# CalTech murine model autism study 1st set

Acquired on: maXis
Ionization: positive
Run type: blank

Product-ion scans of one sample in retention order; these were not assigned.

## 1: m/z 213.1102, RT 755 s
strong (>30%): 213.1111
medium (5-30%): 110.0982 117.0696 119.0239 130.0877 142.9809 146.0722 170.1319 179.1002 195.1306 197.1002

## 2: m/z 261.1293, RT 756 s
strong (>30%): 261.1280
medium (5-30%): 111.1182 125.0966 133.0668 158.0978 177.0926 178.0942 180.8714 192.8762 198.9560 219.1150 220.1654 221.9736 258.0087

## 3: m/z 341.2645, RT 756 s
strong (>30%): 341.2632
medium (5-30%): 116.9707 120.9869 158.9654 199.9704 209.0827 222.2293 269.2741 296.1509 301.1446 309.2246 325.2626 339.1075 339.1875

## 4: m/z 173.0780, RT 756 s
strong (>30%): 173.0786
medium (5-30%): 130.0597
weak (<5%): 112.0562 171.0445

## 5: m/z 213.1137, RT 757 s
strong (>30%): 213.1123
medium (5-30%): 97.1001 130.0888 154.0858 195.0971

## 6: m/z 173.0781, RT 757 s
strong (>30%): 173.0783
medium (5-30%): 85.0372 120.0845 130.0581
weak (<5%): 133.9279 155.1416

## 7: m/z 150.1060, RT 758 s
strong (>30%): 150.1042
medium (5-30%): 82.9386 109.0742 114.0883 123.0896 134.0576

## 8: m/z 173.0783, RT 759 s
strong (>30%): 173.0781
medium (5-30%): 130.0606
weak (<5%): 155.0600 160.9741 161.9313

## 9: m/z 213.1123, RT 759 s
strong (>30%): 213.1140
medium (5-30%): 128.0008 130.0803 134.0738 145.0475 145.0964 149.9578 152.0815 153.1092 171.0124 186.0887 198.0965 199.9887

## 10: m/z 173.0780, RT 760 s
strong (>30%): 173.0775
medium (5-30%): 130.0602 131.0384 131.0817 152.0283
weak (<5%): 76.0310 87.0914 169.9532

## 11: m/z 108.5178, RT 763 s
strong (>30%): 97.9472

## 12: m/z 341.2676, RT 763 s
strong (>30%): 339.1845 341.2643
medium (5-30%): 167.1398 197.0485 203.1133 216.1175 216.9950 259.0896 298.0250 326.2562 327.2059 339.0686 339.2712 339.3531

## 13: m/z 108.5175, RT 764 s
strong (>30%): 97.9499 98.0157 98.9541 100.0177

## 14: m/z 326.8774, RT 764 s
strong (>30%): 81.0717 90.9781 138.0582 158.9621 176.1533 192.8786 220.8631 233.8944 261.8697 261.9032 263.8892 279.9064 325.1930 325.2694

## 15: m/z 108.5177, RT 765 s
strong (>30%): 98.5104 98.9475 99.5122 100.0162 108.5160

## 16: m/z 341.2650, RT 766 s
strong (>30%): 341.2680
medium (5-30%): 107.9702 193.0870 197.0474 200.1701 224.1332 225.0457 229.9972 272.1318 296.1257 320.8333 322.8059 325.2059 339.2531

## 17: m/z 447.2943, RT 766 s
strong (>30%): 173.0164 209.0881 226.0460 226.2112 282.2778 315.2695 367.3415 387.2406 404.7816 433.2903 439.3148 445.2535 445.3036 445.3684

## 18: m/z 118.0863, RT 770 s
strong (>30%): 118.0870
medium (5-30%): 76.9338

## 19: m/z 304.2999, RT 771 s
strong (>30%): 212.2345 304.2959
medium (5-30%): 90.9566 91.0310 91.0568 150.0936 156.8095 157.0240 162.9124 213.2426 236.1065 247.0842

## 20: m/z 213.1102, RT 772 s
strong (>30%): 213.1105
medium (5-30%): 85.0496 130.0584 130.0856 157.0496 170.0781 197.0885

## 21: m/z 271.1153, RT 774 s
strong (>30%): 271.1184
medium (5-30%): 108.0827 123.1144 147.0748 149.1079 158.1543 186.1061 189.1163 212.1459 216.1489 251.1582

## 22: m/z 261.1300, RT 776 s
strong (>30%): 261.1294
medium (5-30%): 119.0839 133.0762 154.9659 165.0875 178.1446 216.9675 220.0975 220.8698 227.0574 234.1333 235.1280 237.9972 244.1775

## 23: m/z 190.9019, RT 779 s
strong (>30%): 87.9742 123.0773 125.0727 133.0577 148.0852 167.9611
medium (5-30%): 108.9005

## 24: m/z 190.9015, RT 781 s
strong (>30%): 87.9751 104.0080 108.0561 108.9049 125.0703 126.0782 146.0963 148.0836 149.0835 165.9462 190.9017
medium (5-30%): 131.0555 174.0656

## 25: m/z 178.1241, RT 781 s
strong (>30%): 178.1233
medium (5-30%): 101.0042 101.0752 107.0618 119.0470 121.0614 137.0960 139.0969 152.9626 159.1026 161.9660
weak (<5%): 91.0544

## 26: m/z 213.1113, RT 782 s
strong (>30%): 130.0868 213.1125
medium (5-30%): 115.9621 145.0425 145.0768 169.0817 171.1135 195.1290

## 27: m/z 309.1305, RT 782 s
strong (>30%): 309.1301
medium (5-30%): 90.9738 95.0461 151.0324 162.9964 184.8890 199.1216 207.0948 214.2449 220.1117 250.2557 284.0309 307.1444 307.1976

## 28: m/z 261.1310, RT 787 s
strong (>30%): 261.1320
medium (5-30%): 101.0710 110.0699 147.0772 162.9782 164.1073 172.0913 180.9482 189.2163 194.0168 199.9894 204.1039 218.1499 237.9971

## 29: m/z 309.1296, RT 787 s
strong (>30%): 309.1320
medium (5-30%): 90.9761 121.0256 134.9970 135.9264 163.2006 171.1701 197.0188 218.1049 252.1525 274.0909 278.9914 287.8663 307.1355

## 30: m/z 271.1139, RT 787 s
strong (>30%): 271.1108
medium (5-30%): 87.9771 124.0853 181.9696 186.0999 225.1102 228.1144 253.1424 254.2536 255.1509 269.2043
weak (<5%): 230.1383

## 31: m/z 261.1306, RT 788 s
strong (>30%): 261.1301
medium (5-30%): 87.9733 94.0581 177.0497 188.0323 220.1127 220.1663 238.0055 243.1424
weak (<5%): 147.0779 170.9930 172.9889 216.9692 240.0126

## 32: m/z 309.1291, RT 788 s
strong (>30%): 309.1285
medium (5-30%): 101.0044 153.0478 197.0424 215.9905 232.0785 240.1042 269.1049 284.0319 292.1100 292.2988 307.1186 307.3066

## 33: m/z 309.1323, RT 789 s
strong (>30%): 90.9761 149.0227 162.0528 196.9982 207.0980 220.1319 249.1720 274.0915 284.0222 293.1789 307.1555 307.1845

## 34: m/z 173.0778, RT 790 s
strong (>30%): 173.0767
medium (5-30%): 130.0591
weak (<5%): 102.0543 120.0776 155.0603 165.0506

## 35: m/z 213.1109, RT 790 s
strong (>30%): 213.1115
medium (5-30%): 122.0742 130.0592 130.0828 155.0871 170.0475 172.1136 188.9228 211.2379
weak (<5%): 200.1109

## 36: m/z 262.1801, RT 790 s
strong (>30%): 149.1414 163.0910 164.9676 176.9825 185.0382 192.8764 206.1193 214.9921 238.8796 243.8848 245.1520
medium (5-30%): 252.3010

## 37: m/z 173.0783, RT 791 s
strong (>30%): 173.0780
medium (5-30%): 130.0632 148.9709
weak (<5%): 123.1158 151.0035

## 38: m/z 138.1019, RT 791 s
strong (>30%): 138.1039
medium (5-30%): 79.0229 116.9769

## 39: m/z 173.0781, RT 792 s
strong (>30%): 173.0777
medium (5-30%): 86.0586 113.0597 130.0586 131.0423 131.0799

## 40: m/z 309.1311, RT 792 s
strong (>30%): 309.1335
medium (5-30%): 80.9463 122.0326 167.0272 175.0363 185.0785 186.0581 221.0264 232.0685 240.8987 292.1847 301.9739 307.1473 307.1908

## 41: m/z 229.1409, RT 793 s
strong (>30%): 229.1398
medium (5-30%): 119.9742
weak (<5%): 108.0450 118.9683 119.0837 142.9919 148.0845 163.9651 167.0642 175.1080 178.0765 186.9776 188.9043 206.0400

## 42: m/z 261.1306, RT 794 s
strong (>30%): 261.1292
medium (5-30%): 149.0578 152.9479 161.0968 170.9872 179.1058 192.9559 194.0223 200.1063 203.1527 206.1235 227.0636 238.8927 242.8196

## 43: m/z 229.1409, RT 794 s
strong (>30%): 229.1398
medium (5-30%): 163.9606 211.1248
weak (<5%): 90.9767 130.0940 153.1376 158.9776 167.0585 181.9735 185.9014 186.9531 190.0984 212.1281 221.0523

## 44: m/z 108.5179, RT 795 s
strong (>30%): 98.0150 98.9500

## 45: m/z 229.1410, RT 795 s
strong (>30%): 229.1412
medium (5-30%): 90.9776 145.9611 184.8916 186.9840 204.9938
weak (<5%): 115.8731 119.9716 142.9889 148.0897 149.0709 162.9989 175.1357 188.9778

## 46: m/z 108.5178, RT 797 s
strong (>30%): 98.0129

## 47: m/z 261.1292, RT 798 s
strong (>30%): 261.1314
medium (5-30%): 137.0581 145.0704 147.0793 151.9936 170.9876 192.9154 194.0119 203.0959 219.1098 237.9962 238.8777 245.1531 259.1209

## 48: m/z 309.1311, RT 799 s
strong (>30%): 309.1273
medium (5-30%): 121.0249 132.0727 189.1570 214.1377 307.1105 307.1569 307.1895
weak (<5%): 222.0870

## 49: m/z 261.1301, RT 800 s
strong (>30%): 261.1281
medium (5-30%): 148.1378 154.9503 200.9170 227.0460 232.1915 243.8863
weak (<5%): 101.0009 108.9881 133.9751 156.0379 194.0940 212.0237 216.9601

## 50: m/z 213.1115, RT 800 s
strong (>30%): 213.1126
medium (5-30%): 85.0948 132.0311 145.0742 146.0725 171.1128 173.0827 197.1023
weak (<5%): 195.1252

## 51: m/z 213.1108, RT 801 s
strong (>30%): 213.1107
medium (5-30%): 111.0335 129.0490 130.0867 132.0577 145.0461 153.0894 170.1934 172.0845 184.0822 185.1042
weak (<5%): 173.0950

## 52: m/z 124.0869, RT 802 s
strong (>30%): 124.0873
weak (<5%): 83.0608

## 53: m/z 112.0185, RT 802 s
strong (>30%): 97.0088 107.0124
medium (5-30%): 82.9401 88.0048 98.8809 106.0134 109.0171 110.0135

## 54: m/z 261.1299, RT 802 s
strong (>30%): 261.1282
medium (5-30%): 83.0640 90.9765 119.0518 121.0662 132.9875 187.1161 189.0935 200.0599 207.1194 216.0677 221.0497 227.0619 232.1509

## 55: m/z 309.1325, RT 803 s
strong (>30%): 309.1310
medium (5-30%): 90.9732 122.0624 122.1039 175.0363 184.9716 193.0871 266.9896 274.0883 275.0929 294.2372 307.1138 307.1877
weak (<5%): 292.0958

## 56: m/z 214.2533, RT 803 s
strong (>30%): 214.2548
medium (5-30%): 153.0952 155.0685 172.1105 173.0991 179.1029 188.1299 192.9624 200.0952
weak (<5%): 156.1382 191.0067

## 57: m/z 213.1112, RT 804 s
strong (>30%): 213.1131
medium (5-30%): 111.0328 130.0854 139.0352 195.1314 211.0895
weak (<5%): 172.2007 196.1555

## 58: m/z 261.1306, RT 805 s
strong (>30%): 261.1334
medium (5-30%): 161.0942 176.0074 188.0698
weak (<5%): 172.9937 189.0911 220.1509 238.0046 245.0607

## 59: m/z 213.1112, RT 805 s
strong (>30%): 213.1083
medium (5-30%): 107.0692 129.0527 173.0955 185.0794 195.1058 197.1242

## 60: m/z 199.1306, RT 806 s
strong (>30%): 199.1271
medium (5-30%): 102.9711 140.0812 142.0795 152.9174 153.1028 181.0864 182.1722
